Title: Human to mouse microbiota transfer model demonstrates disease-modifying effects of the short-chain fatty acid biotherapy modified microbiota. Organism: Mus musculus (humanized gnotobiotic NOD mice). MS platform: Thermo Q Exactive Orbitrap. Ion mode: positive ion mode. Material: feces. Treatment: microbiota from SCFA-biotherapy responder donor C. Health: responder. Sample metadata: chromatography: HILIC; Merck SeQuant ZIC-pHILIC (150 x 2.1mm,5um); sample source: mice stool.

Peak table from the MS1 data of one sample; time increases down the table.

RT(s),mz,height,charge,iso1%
740,177.088,2.1e6,-,-
740,263.112,1.8e6,-,-
740,284.125,1.2e6,-,-
740,374.239,1.2e6,-,-
740,254.150,3.2e6,-,-
740,291.119,1.8e6,-,-
740,339.154,1.7e6,-,-
740,222.077,1.4e6,-,-
741,215.140,2.3e6,-,-
741,193.090,1.8e6,-,-
741,194.103,1.3e6,-,-
742,409.181,2.0e6,-,-
742,371.144,1.9e6,-,-
742,399.178,1.9e6,-,-
742,410.167,1.6e6,-,-
742,318.167,1.2e6,-,-
743,162.077,5.2e6,-,-
743,274.140,4.2e6,-,-
743,291.155,3.4e6,-,-
743,224.129,1.7e6,-,-
743,247.141,1.5e6,-,-
743,316.152,1.2e6,-,-
743,496.245,1.1e6,-,-
744,206.067,2.6e6,-,-
744,280.104,1.2e6,-,-
745,357.179,3.9e6,1,21
745,288.192,1.9e6,-,-
745,345.129,1.6e6,-,-
745,275.161,1.5e6,-,-
746,202.071,4.9e6,-,-
746,241.155,4.6e6,1,16
746,425.240,3.2e6,-,-
748,211.106,3.4e6,-,-
748,216.124,2.2e6,-,-
748,173.056,1.8e6,-,-
748,195.038,1.2e6,-,-
748,302.121,1.1e6,-,-
749,258.134,3.6e6,-,-
749,305.085,1.9e6,-,-
749,231.171,1.6e6,-,-
749,197.129,1.2e6,-,-
749,302.085,1.1e6,-,-
750,148.097,3.4e6,-,-
750,253.155,2.7e6,-,-
750,373.208,1.8e6,-,-
750,234.134,1.7e6,-,-
750,403.183,1.7e6,-,-
750,314.172,1.4e6,-,-
750,276.144,1.4e6,-,-
750,266.112,2.7e6,-,-
750,331.162,1.3e6,-,-
750,294.119,1.1e6,-,-
750,566.159,1.1e6,-,-
751,240.123,4.7e6,-,-
751,219.134,2.2e6,-,-
751,401.214,1.3e6,-,-
752,168.946,3.7e6,-,-
752,146.118,2.8e6,-,-
752,701.494,2.3e6,-,-
752,307.093,1.6e6,-,-
752,359.161,1.4e6,-,-
752,187.108,1.4e6,-,-
752,199.070,1.3e6,-,-
752,262.092,1.3e6,-,-
752,587.138,1.1e6,-,-
753,565.156,2.9e6,-,-
753,343.163,2.7e6,-,-
753,340.125,1.5e6,-,-
753,288.121,1.5e6,-,-
754,407.166,2.9e6,-,-
754,430.194,1.1e6,-,-
755,358.136,1.5e6,-,-
755,273.002,1.3e6,-,-
755,234.145,1.1e6,-,-
756,200.176,3.2e6,-,-
756,334.125,2.8e6,-,-
756,257.137,1.7e6,-,-
756,476.330,1.5e6,-,-
756,332.146,1.2e6,-,-
756,298.115,1.1e6,-,-
757,116.036,1.8e6,-,-
757,367.152,1.4e6,-,-
757,194.118,1.4e6,-,-
757,316.086,1.3e6,-,-
757,427.245,1.2e6,-,-
757,240.135,1.1e6,-,-
757,171.096,1.0e6,-,-
758,302.136,4.3e6,-,-
758,306.081,3.3e6,-,-
758,246.038,3.2e6,-,-
758,224.056,3.1e6,-,-
758,116.104,3.0e6,-,-
758,234.918,2.4e6,-,-
758,132.066,1.3e6,-,-
758,265.999,1.0e6,-,-
759,196.097,5.3e6,-,-
759,383.154,3.4e6,-,-
759,411.057,2.9e6,-,-
759,327.157,2.2e6,-,-
759,259.166,1.9e6,-,-
759,345.178,1.6e6,-,-
759,294.182,1.3e6,-,-
759,121.081,1.1e6,-,-
760,176.129,5.6e6,-,-
760,138.053,5.5e6,-,-
760,337.162,2.2e6,-,-
760,247.166,1.4e6,-,-
760,339.117,1.2e6,-,-
760,357.142,2.3e6,-,-
760,322.188,2.3e6,-,-
760,379.171,1.7e6,-,-
760,160.035,1.6e6,-,-
760,375.177,1.4e6,-,-
760,418.197,1.1e6,-,-
760,274.041,1.1e6,-,-
760,353.171,1.1e6,-,-
761,273.145,4.9e6,-,-
761,116.064,4.9e6,-,-
761,117.068,4.5e6,-,-
761,268.093,4.0e6,-,-
761,116.039,2.8e6,-,-
761,255.107,2.2e6,-,-
761,354.058,1.8e6,-,-
761,295.128,1.8e6,-,-
761,372.141,1.2e6,-,-
761,421.162,1.1e6,-,-
761,405.137,1.0e6,-,-
761,383.229,1.0e6,-,-
762,230.078,5.4e6,-,-
762,162.055,4.2e6,1,14
762,200.028,2.8e6,-,-
762,116.052,1.3e6,-,-
762,381.166,1.3e6,-,-
763,362.175,5.0e6,1,28
763,252.060,3.3e6,-,-
763,224.092,2.1e6,-,-
763,390.188,1.6e6,-,-
763,345.079,1.1e6,-,-
763,349.161,1.1e6,-,-
763,472.282,1.1e6,-,-
764,173.093,3.2e6,-,-
764,340.187,3.1e6,-,-
765,116.057,5.2e6,-,-
765,205.082,3.8e6,-,-
765,214.119,2.6e6,-,-
765,209.140,1.4e6,-,-
765,329.184,1.1e6,-,-
766,245.114,3.5e6,-,-
766,230.103,2.8e6,-,-
766,175.060,2.4e6,-,-
766,240.109,2.1e6,-,-
766,278.064,2.1e6,-,-
766,247.058,1.8e6,-,-
766,116.102,1.8e6,-,-
766,231.081,1.2e6,-,-
766,463.150,1.1e6,-,-
767,475.326,3.9e6,-,-
767,245.064,3.4e6,-,-
767,259.093,2.5e6,-,-
767,465.210,1.8e6,-,-
767,172.072,1.4e6,-,-
767,344.155,1.2e6,-,-
767,280.104,1.1e6,-,-
767,331.150,1.1e6,-,-
768,189.088,4.4e6,-,-
768,180.087,3.5e6,-,-
768,437.127,3.4e6,-,-
768,143.082,2.9e6,-,-
768,210.098,2.6e6,-,-
768,432.173,1.6e6,-,-
768,248.150,1.3e6,-,-
769,198.088,5.7e6,1,11
769,242.114,3.1e6,-,-
769,210.113,2.9e6,-,-
769,333.178,1.3e6,-,-
770,365.174,3.2e6,-,-
770,411.224,2.3e6,-,-
770,298.129,1.4e6,-,-
770,133.050,1.3e6,-,-
770,344.194,2.5e6,-,-
770,391.187,2.3e6,1,36
770,256.118,1.8e6,-,-
770,267.098,1.7e6,-,-
770,186.113,1.7e6,-,-
770,256.129,1.3e6,-,-
770,274.911,1.1e6,-,-
771,303.155,1.3e6,-,-
771,351.251,1.0e6,-,-
772,331.114,1.6e6,-,-
772,176.603,1.5e6,-,-
772,425.240,1.4e6,-,-
772,193.071,1.1e6,-,-
773,160.108,2.3e6,-,-
773,129.102,2.3e6,-,-
773,349.111,2.0e6,-,-
773,255.146,1.7e6,-,-
773,226.082,1.6e6,-,-
773,243.097,1.5e6,-,-
773,175.080,1.3e6,-,-
773,169.028,1.1e6,-,-
